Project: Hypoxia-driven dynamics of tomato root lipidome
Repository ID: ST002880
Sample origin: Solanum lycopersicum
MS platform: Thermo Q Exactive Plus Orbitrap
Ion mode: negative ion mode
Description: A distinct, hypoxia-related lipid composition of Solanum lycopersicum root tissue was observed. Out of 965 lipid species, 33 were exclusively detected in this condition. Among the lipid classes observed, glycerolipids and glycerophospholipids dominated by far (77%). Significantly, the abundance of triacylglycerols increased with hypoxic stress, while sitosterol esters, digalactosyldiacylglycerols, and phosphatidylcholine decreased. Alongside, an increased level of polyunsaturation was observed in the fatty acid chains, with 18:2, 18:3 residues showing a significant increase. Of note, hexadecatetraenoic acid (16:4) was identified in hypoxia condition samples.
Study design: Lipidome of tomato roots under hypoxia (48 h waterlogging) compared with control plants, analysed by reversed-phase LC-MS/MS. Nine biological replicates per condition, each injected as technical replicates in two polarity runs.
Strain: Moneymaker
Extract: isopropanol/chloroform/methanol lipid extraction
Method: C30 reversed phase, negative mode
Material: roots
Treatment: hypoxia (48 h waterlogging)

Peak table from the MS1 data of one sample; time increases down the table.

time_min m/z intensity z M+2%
25.59 136.8904 2.0e5 - -
25.59 210.8484 1.2e5 - -
25.59 158.9899 1.0e5 - -
25.61 113.0235 2.0e5 - -
25.61 206.8502 1.3e5 - -
25.61 882.6961 9.6e4 1 -
25.61 135.8936 8.7e4 - -
25.61 211.8501 6.5e4 - -
25.65 146.9222 1.3e5 - -
25.67 771.6667 6.6e4 1 23
25.67 913.7143 4.4e5 1 19
25.67 113.0227 1.9e5 - -
25.68 112.9461 1.5e5 - -
25.73 887.6986 1.7e5 1 31
25.75 330.8571 9.1e4 - -
25.77 258.9008 4.4e5 - -
25.77 113.0227 2.4e5 - -
25.77 336.8557 1.7e5 1 46
25.77 259.9007 9.7e4 - -
25.77 335.8562 7.1e4 - -
25.77 257.9085 5.8e4 - -
25.79 112.9803 2.1e5 - -
25.79 200.8582 1.7e5 - -
25.79 334.8547 1.0e5 - -
25.79 333.8560 9.1e4 - -
25.83 239.0595 2.1e5 - -
25.83 313.0787 1.8e5 - -
25.83 113.0236 1.8e5 - -
25.83 165.0399 1.1e5 - -
25.83 285.0653 8.3e4 - -
25.83 223.0280 6.2e4 - -
25.86 216.8791 3.4e5 - -
25.86 224.8799 2.4e5 - -
25.86 218.8775 2.4e5 - -
25.86 187.8880 1.2e5 - -
25.86 156.8938 9.9e4 - -
25.86 186.8872 7.3e4 - -
25.86 192.8897 7.1e4 - -
25.86 359.0841 7.0e4 - -
25.88 219.8782 4.2e5 - -
25.88 220.8770 4.1e5 - -
25.88 174.9552 2.9e5 1 -
25.88 261.9142 2.9e5 - -
25.88 146.9224 1.9e5 - -
25.88 190.8876 1.8e5 - -
25.88 112.9805 1.5e5 - -
25.88 163.8393 1.5e5 - -
25.88 165.8364 1.4e5 - -
25.88 342.8550 1.3e5 - -
25.88 235.0847 1.3e5 - -
25.88 147.9201 1.3e5 - -
25.88 159.8929 1.2e5 - -
25.88 264.9344 1.2e5 - -
25.88 183.8971 1.2e5 - -
25.88 341.8574 1.2e5 - -
25.88 188.8870 1.2e5 - -
25.88 160.8916 1.1e5 - -
25.88 127.0364 1.0e5 - -
25.88 251.8852 9.8e4 - -
25.88 173.8682 9.6e4 - -
25.88 236.0827 9.4e4 - -
25.88 148.9177 9.2e4 - -
25.88 329.9017 9.2e4 - -
25.88 128.0341 8.9e4 - -
25.88 170.8323 8.7e4 - -
25.88 129.9745 8.4e4 - -
25.88 189.8882 8.4e4 - -
25.88 225.0613 8.2e4 - -
25.88 224.9989 7.7e4 - -
25.88 161.8930 7.0e4 - -
25.88 157.0108 6.8e4 - -
25.88 129.8780 6.6e4 - -
25.88 168.8353 6.6e4 - -
25.88 192.8558 6.4e4 - -
25.88 175.8653 6.2e4 - -
25.88 194.9292 6.0e4 - -
25.88 340.8596 5.8e4 - -
25.88 164.8944 5.8e4 - -
25.91 293.0493 1.1e5 - -
25.91 243.8534 5.5e4 - -
25.94 241.8563 8.9e4 - -
25.94 196.9211 8.1e4 - -
25.94 144.0267 7.9e4 - -
25.97 294.9503 4.4e5 1 -
25.97 280.8983 3.8e5 - -
25.97 154.9726 1.6e5 - -
25.97 146.9648 1.5e5 - -
25.97 195.0244 1.2e5 - -
25.97 319.8727 7.1e4 - -
25.97 234.9236 7.0e4 - -
25.99 260.9163 1.3e5 - -
25.99 128.9583 1.1e5 - -
25.99 927.7296 8.4e4 1 -
25.99 397.8890 6.0e4 - -
26.02 913.7144 2.8e5 1 20
26.04 901.7147 8.0e4 1 -
26.06 112.9801 2.1e5 - -
26.06 335.8561 6.5e4 - -
26.06 332.8551 5.7e4 - -
26.08 136.8904 2.5e5 - -
26.08 112.9460 2.0e5 - -
26.08 334.8547 1.1e5 - -
26.08 338.8577 6.9e4 - -
26.10 239.0595 2.0e5 - -
26.10 209.8493 1.5e5 - -
26.10 313.0787 1.4e5 1 -
26.10 206.8502 1.4e5 - -
26.10 210.8484 1.3e5 - -
26.10 165.0399 1.0e5 - -
26.10 330.8570 8.8e4 - -
26.10 214.8459 8.3e4 - -
26.10 769.6714 6.0e4 1 -
26.10 285.0654 5.8e4 - -
26.12 194.8775 5.2e4 - -
26.14 146.9221 1.3e5 - -
26.14 211.8500 7.7e4 - -
26.14 131.0701 6.8e4 - -
26.18 212.8491 2.2e5 - -
26.18 243.9529 8.0e4 - -
26.20 927.7298 2.6e5 1 26
26.20 113.0226 2.4e5 - -
26.21 103.0386 1.4e5 - -
26.23 505.4265 1.0e5 - -
26.23 901.7135 7.7e4 1 -
26.25 695.6351 1.9e5 1 15
26.29 214.8510 8.3e4 - -
26.30 138.0185 1.6e5 - -
26.30 100.9447 5.5e4 - -
26.32 208.8483 1.1e5 - -
26.33 915.7300 2.8e5 1 24
26.33 112.9450 2.0e5 - -
26.34 239.0594 1.7e5 - -
26.34 313.0787 1.4e5 1 -
26.34 165.0399 8.2e4 - -
26.34 150.8885 6.3e4 - -
26.34 285.0652 5.5e4 - -
26.36 113.0240 1.4e5 - -
26.36 227.9815 1.1e5 - -
26.39 112.9804 1.7e5 - -
26.41 145.9225 4.2e5 - -
26.41 213.9102 2.1e5 - -
26.41 112.9806 1.6e5 - -
26.41 336.8557 1.6e5 - -
26.41 333.8560 9.7e4 - -
26.41 317.0058 7.7e4 1 -
26.41 143.0702 6.4e4 - -
26.43 294.9504 3.6e5 1 -
26.43 280.8984 3.1e5 1 -
26.43 113.0228 2.6e5 - -
26.43 145.9301 7.1e4 - -
26.43 234.9236 5.8e4 - -
26.48 927.7301 1.6e5 1 31
26.48 172.8294 5.2e4 - -
26.50 146.9223 1.3e5 - -
26.50 195.0244 1.1e5 - -
26.50 144.0267 7.9e4 - -
26.50 183.8971 7.7e4 - -
26.52 799.6979 3.6e5 1 17
26.52 154.9726 1.8e5 - -
26.52 146.9648 1.3e5 - -
26.54 221.8784 2.5e5 - -
26.54 163.8393 1.9e5 - -
26.54 165.8364 1.9e5 - -
26.54 112.9462 1.5e5 - -
26.54 264.9345 1.4e5 - -
26.54 113.0239 1.4e5 - -
26.54 170.8323 1.3e5 - -
26.54 184.8890 1.2e5 1 -
26.54 293.0492 1.2e5 - -
26.54 190.8585 1.2e5 - -
26.54 241.8563 9.8e4 - -
26.54 243.8534 8.4e4 - -
26.54 168.8353 8.2e4 - -
26.54 127.0363 8.2e4 - -
26.54 251.8853 8.0e4 - -
26.54 173.8682 8.0e4 - -
26.54 157.0108 6.5e4 - -
26.54 224.9989 6.5e4 - -
26.54 225.0613 6.5e4 - -
26.54 433.1029 5.9e4 - -
26.54 192.8557 5.8e4 - -
26.54 397.8889 5.7e4 - -
26.54 175.8653 5.6e4 - -
26.57 239.0595 3.9e5 - -
26.57 313.0787 3.1e5 - -
26.57 165.0399 1.8e5 - -
26.57 285.0653 1.2e5 - -
26.57 129.9745 1.2e5 - -
26.57 359.0842 1.1e5 - -
26.57 223.0279 1.0e5 - -
26.57 196.8782 8.8e4 - -
26.57 240.0585 7.1e4 - -
26.57 314.0779 6.5e4 - -
26.57 158.8921 5.3e4 - -
26.63 104.6402 6.7e4 - -
26.66 103.0386 1.4e5 - -
26.67 113.0239 1.6e5 - -
26.70 505.4265 7.6e4 - -
26.72 112.9800 1.8e5 - -
26.74 239.0595 2.1e5 - -
